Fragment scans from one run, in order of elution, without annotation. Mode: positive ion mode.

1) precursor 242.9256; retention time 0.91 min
short [0-10%]: 76.9684, 76.9747, 76.9799, 93.9908, 119.0193, 119.9603, 124.0253, 153.1022, 174.9380, 181.1674, 219.9855, 220.0662
medium [10-50%]: 142.0352, 178.0563
tall [50-100%]: 106.9511, 160.0456

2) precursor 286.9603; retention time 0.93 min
short [0-10%]: 76.9715, 76.9772, 76.9825, 76.9864, 172.9895, 197.1286, 219.0807
medium [10-50%]: 100.0762, 104.9928, 171.1492, 218.9725
tall [50-100%]: 90.9772

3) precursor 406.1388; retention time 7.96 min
short [0-10%]: 91.0580, 151.0241, 169.0349, 190.0718, 207.0320, 209.0121, 229.0020, 266.9994, 283.0309, 285.0099, 355.0698
medium [10-50%]: 149.0450, 167.0555, 227.0222, 281.0510, 297.0826
tall [50-100%]: 223.0637, 225.0429, 299.0617

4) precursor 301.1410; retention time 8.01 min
short [0-10%]: 234.1948
medium [10-50%]: 76.9470, 76.9530, 76.9573, 76.9609
tall [50-100%]: 301.1412

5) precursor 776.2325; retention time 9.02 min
short [0-10%]: 76.9863, 76.9989, 77.0042, 77.0081, 99.8698, 114.0735, 297.0817, 303.0210, 307.9371, 308.0584, 324.9868, 344.9766, 415.0339, 429.1400, 445.1188, 571.4609
medium [10-50%]: 149.0448, 167.0555, 223.0640, 225.0431, 268.9786, 281.0520, 307.9907, 308.0293, 341.0187, 371.1013, 373.0812, 429.0895
tall [50-100%]: 91.0580, 285.0098, 299.0615, 355.0698, 359.0280

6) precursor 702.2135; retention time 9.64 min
short [0-10%]: 76.9756, 77.0099, 77.0147, 77.0189, 77.0225, 86.9235, 114.0743, 149.0182, 227.0220, 283.0306, 297.0826, 303.0203, 307.8903, 307.9594, 308.0141, 308.0870, 341.0173, 342.9957, 373.0803, 391.0716, 445.1201
medium [10-50%]: 149.0451, 167.0554, 223.0634, 225.0429, 268.9793, 281.0515, 308.0538, 371.1017, 429.0899
tall [50-100%]: 91.0580, 285.0099, 299.0618, 355.0700, 359.0285

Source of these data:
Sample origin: Mus musculus
Mass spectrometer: Q Exactive
Study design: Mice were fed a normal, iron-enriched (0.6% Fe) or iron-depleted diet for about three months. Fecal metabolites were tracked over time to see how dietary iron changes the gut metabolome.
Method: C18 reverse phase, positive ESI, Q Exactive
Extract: methanol-water (4:1)
Health: healthy
Material: feces
Study: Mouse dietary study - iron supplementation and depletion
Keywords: Dietary study, iron, metals
MassIVE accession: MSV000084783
